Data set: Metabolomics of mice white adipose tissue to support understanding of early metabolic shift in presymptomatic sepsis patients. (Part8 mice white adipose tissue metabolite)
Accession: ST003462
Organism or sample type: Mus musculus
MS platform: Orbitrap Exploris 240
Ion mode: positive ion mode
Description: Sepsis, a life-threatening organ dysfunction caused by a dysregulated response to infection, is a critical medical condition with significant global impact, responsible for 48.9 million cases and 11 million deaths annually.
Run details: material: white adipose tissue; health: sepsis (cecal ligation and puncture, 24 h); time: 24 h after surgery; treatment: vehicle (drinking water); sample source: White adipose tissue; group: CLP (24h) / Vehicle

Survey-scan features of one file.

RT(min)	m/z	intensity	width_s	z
5.72	318.191	1.1e5	3	-
5.74	264.873	1.8e5	105	-
5.74	179.091	1.3e5	4	-
5.74	481.798	1.2e5	3	2
5.74	246.145	8.9e4	3	-
5.74	321.535	8.5e4	3	-
5.74	73.028	7.4e4	4	-
5.75	256.850	8.4e5	3	3
5.75	250.144	7.6e4	11	-
5.76	293.191	5.0e5	3	2
5.76	346.222	5.0e5	3	-
5.76	585.375	3.8e5	3	1
5.76	300.202	3.3e5	3	-
5.76	283.175	1.8e5	3	-
5.76	264.188	1.2e5	3	-
5.78	664.786	1.4e5	4	2
5.79	184.097	2.9e5	3	-
5.79	260.160	2.2e5	3	-
5.80	202.107	8.4e5	3	1
5.80	240.079	5.3e5	3	-
5.80	90.055	4.8e5	3	-
5.80	269.159	4.7e5	5	1
5.80	312.130	2.5e5	3	-
5.80	258.074	1.9e5	3	-
5.80	265.196	1.7e5	3	2
5.80	115.075	1.5e5	6	-
5.80	237.123	1.2e5	3	-
5.80	246.114	9.5e4	3	-
5.80	180.088	9.3e4	3	-
5.81	671.805	1.2e5	3	-
5.81	384.115	7.6e4	3	-
5.82	206.139	5.8e5	3	1
5.82	459.256	2.3e5	3	2
5.82	196.097	1.2e5	3	-
5.82	228.121	7.5e4	3	-
5.82	177.066	6.9e4	3	-
5.83	196.170	5.0e5	4	1
5.83	234.177	2.3e5	3	2
5.83	193.138	2.2e5	3	-
5.83	467.348	1.7e5	3	-
5.83	441.332	1.6e5	3	-
5.83	175.096	6.7e4	19	-
5.84	254.094	1.8e5	3	-
5.84	283.161	1.6e5	3	-
5.84	165.112	9.7e4	5	-
5.84	284.134	6.6e4	3	-
5.86	203.139	4.4e5	4	-
5.87	87.044	2.1e5	4	-
5.87	132.102	1.1e5	5	-
5.89	300.217	7.5e5	3	1
5.89	304.176	4.8e5	3	1
5.89	233.149	4.3e5	4	-
5.89	252.109	1.6e5	5	-
5.89	362.759	1.6e5	2	-
5.90	135.102	2.7e5	3	-
5.90	117.091	1.8e5	3	-
5.90	157.083	1.7e5	3	-
5.90	346.222	1.3e5	5	-
5.92	269.159	3.9e5	3	-
5.92	270.155	3.0e5	3	-
5.92	207.123	1.1e5	3	-
5.92	235.118	9.9e4	3	-
5.92	275.110	8.8e4	3	-
5.92	114.066	7.0e4	70	-
5.92	142.086	6.9e4	10	-
5.93	258.170	8.3e5	3	-
5.93	436.260	2.6e5	3	3
5.93	653.887	1.7e5	3	-
5.93	300.199	1.3e5	3	-
5.93	375.767	8.8e4	3	-
5.93	155.070	8.0e4	3	-
5.94	585.375	6.6e5	3	1
5.94	85.065	4.9e5	3	-
5.94	159.102	3.5e5	4	-
5.94	264.188	2.8e5	3	-
5.94	276.180	1.7e5	3	-
5.94	71.049	7.9e4	6	-
5.95	376.187	3.3e5	3	-
5.95	662.693	3.0e5	3	3
5.95	95.060	2.2e5	5	-
5.95	231.170	1.3e5	2	-
5.95	313.122	6.7e4	3	-
5.96	80.049	6.6e5	4	-
5.96	344.228	3.7e5	3	-
5.96	526.361	3.6e5	3	2
5.96	201.110	3.0e5	3	-
5.97	103.075	1.7e5	3	-
5.97	159.065	1.6e5	3	-
5.97	130.147	1.5e5	3	-
5.99	165.112	3.5e5	3	-
5.99	183.149	1.7e5	3	-
5.99	243.134	1.5e5	3	-
5.99	261.144	9.9e4	3	-
5.99	199.108	6.9e4	3	-
5.99	198.185	6.6e4	56	-
6.00	434.780	5.3e5	3	2
6.00	580.620	2.0e5	3	3
6.00	203.139	1.9e5	2	-
6.00	517.778	6.6e4	29	-
6.01	89.060	8.0e5	3	-
6.01	261.131	6.0e5	3	-
6.01	177.112	4.8e5	3	-
6.01	362.759	3.0e5	3	2
6.01	195.113	2.1e5	3	-
6.01	302.196	1.1e5	3	-
6.01	277.105	9.9e4	3	-
6.01	242.175	8.6e4	3	-
6.01	186.112	8.4e4	5	-
6.01	221.138	8.4e4	3	-
6.01	476.958	7.1e4	3	-
6.02	402.212	3.2e5	3	-
6.02	247.128	1.0e5	3	-
6.02	178.134	7.6e4	3	-
6.03	351.243	4.5e5	3	3
6.03	584.206	2.3e5	2	-
6.03	375.767	1.8e5	3	2
6.03	263.684	7.9e4	3	-
6.04	692.044	2.8e5	3	3
6.04	208.133	1.3e5	7	-
6.04	139.075	1.2e5	5	-
6.04	229.155	8.2e4	4	-
6.04	174.112	7.6e4	3	-
6.05	313.186	3.6e5	4	1
6.05	235.111	1.6e5	3	-
6.05	330.212	1.5e5	6	-
6.07	822.735	3.5e5	3	3
6.07	617.554	2.7e5	3	-
6.07	253.118	2.0e5	3	-
6.07	292.201	1.8e5	3	-
6.07	347.145	1.4e5	3	-
6.08	135.102	5.0e5	7	1
6.08	117.091	3.6e5	7	-
6.08	157.084	3.4e5	8	-
6.08	244.154	2.1e5	3	-
6.08	617.304	1.4e5	3	-
6.08	152.128	1.2e5	7	-
6.08	620.330	1.0e5	4	-
6.08	171.115	8.8e4	3	-
6.09	434.780	7.7e5	3	2
6.09	290.189	1.4e5	3	3
6.09	271.178	1.2e5	3	-
6.09	446.239	1.0e5	3	-
6.09	564.000	8.5e4	3	-
6.10	328.160	2.2e5	3	-
6.10	404.706	2.1e5	3	-
6.10	350.217	1.2e5	3	-
6.10	571.286	9.2e4	3	-
6.11	231.170	6.1e5	3	-
6.11	388.254	3.0e5	3	-
6.11	223.117	2.9e5	20	-
6.11	588.986	2.3e5	3	3
6.11	203.091	1.5e5	3	-
6.11	657.844	8.4e4	4	2
6.11	876.790	7.7e4	3	-
6.12	225.121	6.6e5	5	1
6.12	222.149	4.0e5	3	-
6.12	158.118	3.1e5	5	-
6.12	177.112	1.5e5	4	-
6.12	276.181	1.4e5	3	-
6.12	219.123	1.2e5	4	-
6.12	241.095	7.3e4	4	-
6.14	113.096	3.8e5	5	-
6.14	203.139	1.8e5	5	-
6.14	667.951	7.8e4	7	2
6.15	445.636	2.6e5	7	3
6.15	334.730	7.1e4	5	-
6.16	701.388	3.8e5	3	3
6.16	282.170	1.9e5	4	-
6.16	585.292	1.7e5	3	-
6.16	146.060	1.4e5	3	-
6.16	227.079	1.3e5	3	-
6.16	685.391	9.6e4	3	-
6.17	179.128	1.7e5	4	-
6.17	446.305	9.4e4	6	-
6.17	184.144	8.7e4	5	-
6.17	334.479	8.4e4	6	-
6.17	201.110	6.8e4	3	-
6.18	80.049	7.0e5	12	-
6.18	532.061	4.1e5	3	-
6.18	621.058	2.0e5	3	-
6.18	726.049	1.8e5	3	3
6.18	827.406	1.6e5	3	3
6.18	715.738	1.5e5	3	-
6.18	545.040	1.4e5	3	-
6.18	620.807	1.3e5	3	2
6.18	78.713	1.1e5	3	-
6.18	78.676	1.0e5	3	-
6.18	620.326	9.8e4	3	-
6.18	716.072	9.4e4	3	-
6.18	128.071	9.3e4	65	-
6.18	129.055	7.5e4	4	-
6.18	433.791	7.3e4	3	2
6.19	209.138	5.3e5	3	-
6.19	237.123	3.3e5	3	-
6.19	177.076	1.1e5	3	-
6.19	166.086	8.9e4	5	-
6.20	146.118	4.0e5	3	-
6.20	267.134	2.9e5	3	-
6.20	649.346	1.4e5	3	-
6.21	553.768	3.2e5	2	-
